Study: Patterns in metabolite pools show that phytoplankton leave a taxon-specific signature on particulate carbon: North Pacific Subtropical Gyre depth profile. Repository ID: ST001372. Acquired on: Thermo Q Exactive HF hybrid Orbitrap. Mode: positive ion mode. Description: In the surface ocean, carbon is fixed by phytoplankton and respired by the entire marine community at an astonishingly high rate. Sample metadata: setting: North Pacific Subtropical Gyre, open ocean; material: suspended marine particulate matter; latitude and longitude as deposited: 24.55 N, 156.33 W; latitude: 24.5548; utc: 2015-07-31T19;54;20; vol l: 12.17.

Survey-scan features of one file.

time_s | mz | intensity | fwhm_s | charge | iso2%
20 | 185.104 | 6.8e4 | 29 | - | -
20 | 139.050 | 6.7e4 | 16 | - | -
20 | 124.076 | 5.3e4 | 3 | - | -
20 | 199.133 | 5.2e4 | 15 | - | -
20 | 128.046 | 5.1e4 | 5 | - | -
20 | 198.124 | 4.5e4 | 7 | - | -
20 | 179.107 | 5.5e4 | 22 | - | -
20 | 142.134 | 5.2e4 | 22 | - | -
20 | 131.118 | 5.2e4 | 28 | - | -
20 | 172.170 | 4.4e4 | 22 | - | -
20 | 159.158 | 4.2e4 | 10 | - | -
21 | 189.135 | 6.2e4 | 28 | - | -
21 | 196.550 | 5.8e4 | 13 | - | -
21 | 177.128 | 4.3e4 | 5 | - | -
21 | 216.095 | 1.7e5 | 12 | - | -
21 | 145.035 | 1.2e5 | 29 | - | -
21 | 299.258 | 5.4e4 | 20 | - | -
21 | 149.133 | 4.7e4 | 25 | - | -
21 | 231.116 | 6.3e5 | 1 | - | -
21 | 107.071 | 4.9e5 | 26 | - | -
21 | 210.059 | 4.7e5 | 30 | - | -
21 | 180.160 | 4.2e5 | 4 | - | -
21 | 151.097 | 2.6e5 | 14 | - | -
21 | 208.191 | 2.5e5 | 24 | - | -
21 | 141.047 | 2.3e5 | 1 | - | -
21 | 259.148 | 2.3e5 | 15 | - | -
21 | 199.181 | 2.1e5 | 29 | - | -
21 | 157.086 | 2.0e5 | 28 | - | -
21 | 186.185 | 1.4e5 | 30 | - | -
21 | 155.070 | 1.3e5 | 27 | - | -
21 | 142.123 | 1.2e5 | 29 | - | -
21 | 135.102 | 1.1e5 | 18 | - | -
21 | 169.086 | 1.1e5 | 25 | - | -
21 | 200.038 | 1.0e5 | 15 | - | -
21 | 181.122 | 9.2e4 | 27 | - | -
21 | 159.102 | 8.6e4 | 15 | - | -
21 | 188.564 | 8.2e4 | 25 | - | -
21 | 223.097 | 8.2e4 | 26 | - | -
21 | 183.102 | 7.6e4 | 27 | - | -
21 | 149.060 | 7.2e4 | 27 | - | -
21 | 173.081 | 6.8e4 | 19 | - | -
21 | 241.216 | 6.0e4 | 22 | - | -
21 | 181.086 | 5.4e4 | 17 | - | -
21 | 125.024 | 5.0e4 | 2 | - | -
21 | 197.117 | 4.9e4 | 14 | - | -
21 | 133.101 | 4.5e4 | 13 | - | -
21 | 187.133 | 4.5e4 | 15 | - | -
21 | 177.091 | 4.3e4 | 14 | - | -
22 | 143.101 | 5.4e4 | 28 | - | -
22 | 149.056 | 7.4e4 | 29 | - | -
22 | 202.083 | 5.2e4 | 16 | - | -
22 | 436.343 | 4.3e4 | 10 | - | -
23 | 183.081 | 4.6e4 | 5 | - | -
23 | 163.072 | 2.0e5 | 29 | - | -
23 | 186.088 | 1.6e5 | 29 | - | -
23 | 179.064 | 5.3e4 | 21 | - | -
23 | 96.069 | 4.2e4 | 16 | - | -
24 | 148.080 | 4.8e4 | 22 | - | -
24 | 210.019 | 4.3e4 | 15 | - | -
24 | 136.062 | 6.6e5 | 1 | - | -
24 | 141.047 | 4.1e5 | 1 | - | -
24 | 158.154 | 3.8e5 | 26 | - | -
24 | 127.039 | 3.7e5 | 1 | - | -
24 | 98.061 | 3.1e5 | 29 | - | -
24 | 110.061 | 2.4e5 | 1 | - | -
24 | 118.087 | 2.4e5 | 26 | - | -
24 | 112.076 | 2.1e5 | 29 | - | -
24 | 96.045 | 1.7e5 | 29 | - | -
24 | 96.056 | 1.7e5 | 30 | - | -
24 | 142.086 | 1.1e5 | 4 | - | -
24 | 156.102 | 8.0e4 | 8 | - | -
24 | 146.081 | 5.5e4 | 2 | - | -
24 | 199.097 | 4.9e4 | 9 | - | -
24 | 251.164 | 4.5e4 | 19 | - | -
24 | 196.108 | 4.5e4 | 3 | - | -
25 | 172.108 | 3.4e5 | 29 | - | -
25 | 134.045 | 2.5e5 | 29 | - | -
25 | 135.077 | 2.5e5 | 29 | - | -
25 | 174.124 | 1.2e5 | 29 | - | -
25 | 161.092 | 9.8e4 | 29 | - | -
25 | 161.056 | 8.6e4 | 29 | - | -
25 | 190.119 | 6.3e4 | 28 | - | -
25 | 213.149 | 5.3e4 | 22 | - | -
25 | 213.135 | 4.8e4 | 15 | - | -
25 | 133.097 | 4.1e5 | 29 | - | -
25 | 133.061 | 3.2e5 | 29 | - | -
25 | 216.096 | 1.8e5 | 12 | - | -
25 | 149.092 | 1.3e5 | 29 | - | -
25 | 141.114 | 1.1e5 | 29 | - | -
25 | 185.140 | 9.1e4 | 29 | - | -
25 | 148.061 | 8.8e4 | 29 | - | -
25 | 118.098 | 7.6e4 | 29 | - | -
25 | 160.072 | 6.2e4 | 28 | - | -
26 | 249.185 | 1.1e5 | 27 | - | -
26 | 213.185 | 8.4e4 | 25 | - | -
26 | 225.991 | 4.7e4 | 22 | - | -
26 | 145.097 | 2.4e5 | 29 | - | -
26 | 136.062 | 3.7e5 | 1 | - | -
26 | 141.047 | 2.2e5 | 1 | - | -
26 | 339.069 | 8.9e4 | 26 | - | -
